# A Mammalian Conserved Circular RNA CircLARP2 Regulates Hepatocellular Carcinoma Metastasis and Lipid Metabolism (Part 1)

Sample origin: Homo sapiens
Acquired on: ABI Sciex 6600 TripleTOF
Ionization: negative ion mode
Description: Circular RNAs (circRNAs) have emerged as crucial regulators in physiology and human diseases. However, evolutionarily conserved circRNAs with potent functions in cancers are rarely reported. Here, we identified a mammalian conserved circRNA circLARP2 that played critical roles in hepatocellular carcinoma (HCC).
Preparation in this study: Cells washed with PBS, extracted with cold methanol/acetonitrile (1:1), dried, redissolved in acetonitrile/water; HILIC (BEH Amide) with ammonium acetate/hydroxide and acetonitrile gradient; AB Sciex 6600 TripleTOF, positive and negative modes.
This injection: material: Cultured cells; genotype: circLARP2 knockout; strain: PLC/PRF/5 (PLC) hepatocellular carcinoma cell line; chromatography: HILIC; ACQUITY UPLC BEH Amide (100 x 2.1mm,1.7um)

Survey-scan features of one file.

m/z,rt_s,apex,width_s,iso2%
286.179,227,3.9e3,3,-
270.055,227,3.5e3,5,-
196.030,227,3.1e3,4,-
119.050,227,2.9e3,4,-
300.192,227,2.6e3,6,-
346.144,227,2.0e3,6,-
358.094,227,2.0e3,3,-
245.060,227,1.9e3,6,-
158.084,227,1.7e3,4,-
82.955,227,1.7e3,11,-
862.498,227,1.7e3,6,-
334.174,227,1.4e3,4,-
347.060,227,1.0e3,9,-
273.090,227,1.0e3,4,-
146.866,228,7.9e3,16,-
203.050,228,7.8e3,5,-
144.869,228,7.0e3,17,-
92.928,228,6.3e3,4,-
229.119,228,6.0e3,6,-
300.039,228,5.9e3,6,-
94.923,228,4.6e3,4,-
132.885,228,4.5e3,11,-
177.033,228,4.4e3,5,-
279.134,228,4.0e3,4,-
154.064,228,3.6e3,4,-
100.004,228,3.6e3,4,-
405.209,228,3.6e3,4,-
167.046,228,3.4e3,4,-
325.106,228,3.2e3,3,-
215.138,228,2.9e3,3,-
261.089,228,2.7e3,6,-
148.864,228,2.6e3,14,-
340.219,228,2.1e3,4,-
79.957,228,2.1e3,3,-
210.018,228,2.0e3,5,-
74.024,228,2.0e3,9,-
597.304,228,2.0e3,6,-
144.029,228,1.9e3,4,-
346.063,228,1.9e3,3,-
199.071,228,1.8e3,5,-
391.196,228,1.4e3,4,-
751.430,228,1.4e3,5,-
215.072,228,1.4e3,4,-
421.086,228,1.4e3,3,-
624.314,228,1.3e3,6,-
836.483,228,1.2e3,3,-
571.290,228,1.2e3,5,-
128.891,228,9.1e3,4,-
153.066,228,7.8e3,6,-
237.022,228,7.6e3,3,-
198.953,228,7.6e3,4,-
218.100,228,6.4e3,7,-
269.057,228,5.3e3,3,-
522.283,228,3.7e3,4,-
316.131,228,3.1e3,5,-
99.925,228,2.8e3,6,-
164.837,228,2.7e3,13,-
568.336,228,2.5e3,3,-
78.957,228,2.4e3,2,-
341.100,228,2.1e3,4,-
195.034,228,1.9e3,6,-
261.054,228,1.7e3,6,-
624.323,228,1.6e3,6,-
128.035,228,1.5e3,3,-
129.891,228,1.5e3,3,-
188.092,228,1.5e3,4,-
159.843,228,1.3e3,5,-
304.052,228,1.0e3,3,-
285.125,228,1.0e3,6,-
339.103,228,1.0e3,5,-
216.981,229,8.9e3,5,-
218.105,229,8.7e3,4,-
270.975,229,4.3e3,3,-
263.095,229,2.5e3,3,-
151.060,229,2.4e3,4,-
329.061,229,2.1e3,4,-
138.019,229,1.8e3,4,-
214.945,229,1.8e3,3,-
298.070,229,1.7e3,6,-
141.016,229,1.7e3,3,-
630.370,229,1.0e3,5,-
248.081,230,8.5e3,3,-
135.894,230,3.9e3,5,-
134.047,230,1.3e3,3,-
243.966,231,3.4e3,5,-
153.867,231,1.9e3,5,-
155.866,231,1.5e3,4,-
246.995,232,9.2e3,3,-
111.056,232,4.2e3,5,-
413.047,232,1.8e3,3,-
114.023,232,1.7e3,6,-
294.032,232,1.4e3,3,-
423.111,232,1.2e3,4,-
202.042,232,1.1e3,13,-
160.842,232,7.8e3,10,-
87.009,232,7.5e3,4,-
88.753,232,7.3e3,5,-
115.019,232,6.3e3,7,-
274.009,232,3.7e3,4,-
291.057,232,2.9e3,4,-
222.010,232,2.3e3,3,-
193.817,232,2.2e3,4,-
89.485,232,1.7e3,4,-
301.044,232,1.5e3,5,-
569.275,232,1.5e3,3,-
395.073,232,1.4e3,4,-
820.462,232,1.3e3,5,-
293.033,233,8.9e3,5,-
162.838,233,7.4e3,12,-
71.014,233,6.2e3,5,-
186.462,233,4.8e3,7,-
201.804,233,2.2e3,3,-
412.047,233,1.1e3,4,-
233.075,234,3.6e3,9,-
217.011,234,2.5e3,5,-
185.471,234,1.2e3,7,-
570.288,234,1.0e3,6,-
157.122,234,3.3e3,15,-
524.295,235,7.6e3,4,-
599.318,235,6.6e3,3,-
269.055,235,3.7e3,5,-
334.009,235,1.5e3,4,-
808.455,235,1.4e3,8,-
524.300,236,6.6e3,7,-
147.067,236,2.0e3,3,-
245.083,236,1.8e3,3,-
239.985,236,1.2e3,5,-
248.081,236,9.2e3,3,-
151.062,236,5.1e3,8,-
597.303,236,4.8e3,3,-
153.870,236,1.7e3,9,-
116.928,236,1.4e3,6,-
144.104,236,1.3e3,7,-
277.025,236,1.0e3,8,-
243.060,237,7.6e3,6,-
256.059,237,1.0e3,5,-
496.261,238,2.4e3,6,-
146.983,238,1.0e3,6,-
180.052,238,2.4e3,5,-
352.108,238,1.7e3,3,-
254.087,239,8.6e3,5,-
199.073,239,7.1e3,3,-
623.319,239,7.0e3,4,25
643.292,239,1.9e3,3,-
494.250,239,1.7e3,4,-
571.292,239,1.5e3,3,-
189.040,240,6.2e3,4,-
138.018,240,1.3e3,11,-
73.028,240,1.1e3,10,-
609.306,240,1.1e3,4,-
236.078,240,5.9e3,9,-
622.300,240,3.1e3,5,-
382.077,240,1.9e3,3,-
291.104,240,1.4e3,5,-
73.031,240,1.4e3,7,-
132.012,240,1.0e3,7,-
343.052,241,1.3e3,3,-
259.998,241,1.2e3,6,-
164.955,241,1.1e3,3,-
241.091,241,1.0e3,3,-
179.054,242,2.1e3,7,-
269.089,242,2.1e3,5,-
121.029,242,1.7e3,14,-
103.038,242,1.6e3,3,-
344.999,242,1.5e3,4,-
364.064,242,1.2e3,3,-
197.056,242,3.2e3,5,-
192.052,242,3.2e3,7,-
123.055,242,1.4e3,3,-
564.307,242,1.2e3,5,-
304.974,242,1.2e3,3,-
697.303,242,1.0e3,3,-
162.956,243,2.1e3,7,-
585.299,243,1.5e3,5,-
442.978,243,1.1e3,4,-
329.021,244,3.3e3,5,-
595.292,244,1.7e3,3,-
358.909,244,1.3e3,5,-
464.953,244,1.1e3,5,-
141.017,244,5.6e3,13,-
412.961,244,2.7e3,5,-
171.026,244,2.1e3,10,-
510.941,244,1.7e3,6,-
366.978,244,1.3e3,5,-
314.982,244,1.2e3,5,-
608.923,244,1.1e3,5,-
482.929,245,1.5e3,5,-
571.291,246,7.0e3,3,-
480.930,246,5.4e3,11,-
284.976,246,4.7e3,7,-
578.910,246,2.7e3,13,-
676.888,246,2.1e3,7,-
434.945,246,1.3e3,3,-
142.976,246,1.3e3,11,-
524.856,246,1.2e3,3,-
231.134,246,1.2e3,6,-
420.913,246,1.1e3,5,-
238.996,247,1.7e3,5,-
238.003,248,4.6e3,5,-
132.946,248,4.3e3,17,-
